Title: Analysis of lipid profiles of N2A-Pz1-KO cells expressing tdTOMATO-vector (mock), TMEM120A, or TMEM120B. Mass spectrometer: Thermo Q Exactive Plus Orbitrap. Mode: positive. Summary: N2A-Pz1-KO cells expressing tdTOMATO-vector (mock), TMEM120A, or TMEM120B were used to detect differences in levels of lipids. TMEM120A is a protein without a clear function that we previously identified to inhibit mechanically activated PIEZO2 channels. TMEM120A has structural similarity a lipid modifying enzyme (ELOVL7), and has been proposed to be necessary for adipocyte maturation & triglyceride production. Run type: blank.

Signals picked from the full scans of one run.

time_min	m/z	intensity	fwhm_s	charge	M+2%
13.29	754.535	2.0e4	15	-	-
13.29	564.917	1.6e4	13	-	-
13.29	482.456	1.4e4	16	-	-
13.30	774.252	5.5e4	10	1	46
13.31	536.540	2.8e4	19	-	-
13.31	421.440	2.4e4	21	-	-
13.31	908.622	2.1e4	10	-	-
13.31	469.425	1.6e4	4	-	-
13.32	631.565	1.4e4	6	-	-
13.32	666.639	2.4e4	16	-	-
13.32	696.649	2.1e4	9	-	-
13.32	461.432	1.9e4	13	-	-
13.32	635.500	1.7e4	8	-	-
13.32	309.315	1.6e4	12	-	-
13.32	863.606	1.5e4	14	-	-
13.32	304.284	1.5e4	7	-	-
13.32	750.558	1.4e4	3	-	-
13.33	599.499	1.8e4	8	-	-
13.33	432.280	1.7e4	57	-	-
13.34	399.236	1.9e4	4	-	-
13.34	354.315	1.7e4	11	-	-
13.34	381.217	1.6e4	20	-	-
13.34	517.212	1.4e4	6	-	-
13.35	862.556	1.5e4	8	-	-
13.35	452.446	1.5e4	12	-	-
13.35	436.422	1.4e4	10	-	-
13.36	938.285	4.6e4	10	1	73
13.36	529.421	3.7e4	10	-	-
13.36	538.446	2.2e4	20	-	-
13.36	435.040	1.6e4	15	-	-
13.37	371.351	3.7e4	13	-	-
13.37	568.529	1.9e4	6	-	-
13.37	874.653	1.7e4	26	-	-
13.37	363.196	1.5e4	16	-	-
13.37	302.196	1.4e4	20	-	-
13.37	413.377	1.4e4	7	-	-
13.38	817.578	3.3e4	16	-	-
13.38	366.139	1.8e4	41	-	-
13.38	584.473	1.6e4	7	-	-
13.38	469.425	1.5e4	8	-	-
13.38	346.331	1.5e4	4	-	-
13.38	394.243	1.4e4	8	-	-
13.38	597.015	1.4e4	9	-	-
13.38	579.534	2.0e4	18	-	-
13.38	421.328	1.6e4	8	-	-
13.38	598.467	1.6e4	7	-	-
13.38	567.914	1.5e4	6	-	-
13.39	501.354	3.0e4	10	-	-
13.39	390.370	2.3e4	9	-	-
13.39	1174.357	1.9e4	7	-	-
13.39	404.236	1.6e4	13	-	-
13.39	579.927	1.4e4	13	-	-
13.40	759.572	3.6e4	12	-	-
13.41	449.434	3.3e4	19	-	-
13.41	462.369	2.2e4	31	-	-
13.41	352.238	2.1e4	12	-	-
13.41	699.493	1.9e4	14	-	-
13.41	322.186	1.7e4	33	-	-
13.41	625.046	1.5e4	4	-	-
13.42	661.516	2.0e4	11	-	-
13.42	804.574	1.5e4	15	-	-
13.43	466.461	2.3e4	20	-	-
13.43	480.376	2.2e4	10	-	-
13.43	436.254	1.6e4	9	-	-
13.43	321.239	1.4e4	8	-	-
13.44	816.574	5.5e4	15	-	-
13.44	385.346	1.6e4	11	-	-
13.44	392.227	1.5e4	4	-	-
13.44	477.391	1.5e4	7	-	-
13.44	600.229	2.7e4	9	-	-
13.44	1176.356	1.9e4	8	-	-
13.44	716.521	1.8e4	10	-	-
13.44	550.555	1.7e4	16	-	-
13.45	482.420	5.0e4	15	1	-
13.45	1151.322	4.7e4	10	1	-
13.45	428.410	3.5e4	24	-	-
13.45	331.299	3.3e4	12	-	-
13.45	737.568	3.2e4	15	-	-
13.45	777.583	1.8e4	10	-	-
13.45	372.256	1.4e4	15	-	-
13.45	365.105	1.4e4	4	-	-
13.45	564.426	1.4e4	6	-	-
13.46	694.538	4.6e4	13	1	-
13.46	578.659	1.7e4	9	-	-
13.47	692.558	3.3e4	13	1	-
13.47	484.472	2.7e4	96	-	-
13.47	763.553	1.9e4	12	-	-
13.48	744.553	4.8e4	17	1	-
13.48	465.393	3.2e4	15	-	-
13.48	567.915	1.7e4	7	-	-
13.49	605.550	3.8e4	19	-	-
13.49	753.612	3.2e4	13	-	-
13.49	703.526	2.7e4	18	-	-
13.49	509.504	2.2e4	8	-	-
13.49	517.429	1.8e4	42	-	-
13.49	374.362	1.6e4	7	-	-
13.49	407.009	1.4e4	6	-	-
13.50	463.375	3.5e4	22	-	-
13.50	488.467	2.0e4	15	-	-
13.50	419.364	1.9e4	12	-	-
13.50	506.469	1.7e4	7	-	-
13.50	552.498	1.7e4	10	-	-
13.51	458.493	2.0e4	12	-	-
13.51	394.300	1.5e4	3	-	-
13.51	441.393	4.5e4	22	-	-
13.51	908.238	2.3e4	12	-	-
13.51	658.525	2.0e4	22	-	-
13.51	740.522	1.9e4	11	-	-
13.52	725.509	5.7e4	19	1	-
13.52	463.448	3.2e4	13	-	-
13.52	747.491	3.0e4	15	-	-
13.52	477.428	2.5e4	18	-	-
13.52	345.315	2.3e4	21	-	-
13.52	359.206	1.7e4	8	-	-
13.52	842.591	1.7e4	13	-	-
13.52	371.330	1.7e4	16	-	-
13.52	520.485	1.6e4	8	-	-
13.52	453.430	1.6e4	21	-	-
13.52	422.289	1.6e4	4	-	-
13.52	389.215	1.5e4	50	-	-
13.52	663.453	1.5e4	15	-	-
13.53	466.425	2.8e4	8	-	-
13.53	710.539	2.2e4	10	-	-
13.53	754.616	1.8e4	9	-	-
13.53	704.530	1.5e4	6	-	-
13.53	498.451	1.5e4	21	-	-
13.54	640.231	3.1e4	10	1	-
13.54	776.580	2.9e4	16	-	-
13.54	909.239	1.7e4	9	1	-
13.54	441.449	1.5e4	8	-	-
13.55	606.554	1.8e4	9	-	-
13.56	709.535	4.3e4	10	-	-
13.56	383.330	1.7e4	4	-	-
13.56	749.509	1.5e4	14	-	-
13.57	722.559	1.9e4	14	-	-
13.57	567.913	1.6e4	5	-	-
13.57	440.446	4.3e4	31	-	-
13.57	455.465	2.7e4	13	-	-
13.57	686.498	1.9e4	17	-	-
13.57	302.196	1.7e4	22	-	-
13.57	544.530	1.5e4	11	-	-
13.58	718.574	4.7e4	14	-	-
13.58	774.637	1.7e4	12	-	-
13.58	324.274	1.6e4	5	-	-
13.58	442.337	1.5e4	4	-	-
13.58	342.336	1.4e4	6	-	-
13.59	486.488	4.3e4	19	1	-
13.59	849.272	3.7e4	9	1	-
13.59	358.310	1.4e4	3	-	-
13.59	436.240	1.4e4	6	-	-
13.59	392.227	1.4e4	10	-	-
13.60	472.508	4.5e4	11	1	-
13.60	472.472	3.1e4	23	-	-
13.60	435.040	1.6e4	5	-	-
13.61	502.482	2.4e4	13	-	-
13.61	459.416	1.6e4	11	-	-
13.61	525.543	1.5e4	10	-	-
13.62	848.271	3.8e4	10	-	-
13.62	784.585	1.9e4	15	-	-
13.63	437.435	4.1e4	49	-	-
13.63	1015.302	2.1e4	9	-	-
13.63	756.551	1.9e4	12	-	-
13.63	372.326	1.8e4	11	-	-
13.63	461.432	1.7e4	12	-	-
13.63	456.477	1.7e4	14	-	-
13.63	554.550	1.7e4	25	-	-
13.63	417.246	1.6e4	8	-	-
13.63	394.346	1.6e4	8	-	-
13.63	731.606	1.5e4	7	-	-
13.63	404.236	1.4e4	7	-	-
13.64	1012.304	4.0e4	10	1	-
13.64	426.373	3.7e4	31	-	-
13.64	491.443	2.2e4	36	-	-
13.64	568.348	2.2e4	50	-	-
13.64	357.315	1.6e4	6	-	-
13.64	576.535	1.5e4	6	-	-
13.64	316.284	1.4e4	5	-	-
13.64	718.519	4.9e4	30	1	-
13.64	449.396	3.2e4	10	-	-
13.64	489.398	2.0e4	7	-	-
13.64	380.396	1.7e4	9	-	-
13.64	795.630	1.4e4	13	-	-
13.64	372.256	1.4e4	5	-	-
13.65	788.616	2.8e4	32	1	-
13.65	687.559	1.6e4	13	-	-
13.66	766.537	3.2e4	25	-	-
13.66	1014.303	2.9e4	10	-	-
13.66	595.946	2.7e4	9	-	-
13.66	470.493	1.8e4	16	-	-
13.66	719.578	1.6e4	11	-	-
13.66	673.544	1.5e4	5	-	-
13.66	670.150	1.4e4	4	-	-
13.67	794.626	3.0e4	14	-	-
13.67	751.524	2.0e4	15	-	-
13.67	744.589	1.7e4	10	-	-
13.68	469.481	2.6e4	11	-	-
13.68	538.519	2.3e4	14	-	-
13.68	596.488	2.2e4	13	-	-
13.68	353.247	1.9e4	8	-	-
13.68	426.449	1.6e4	6	-	-
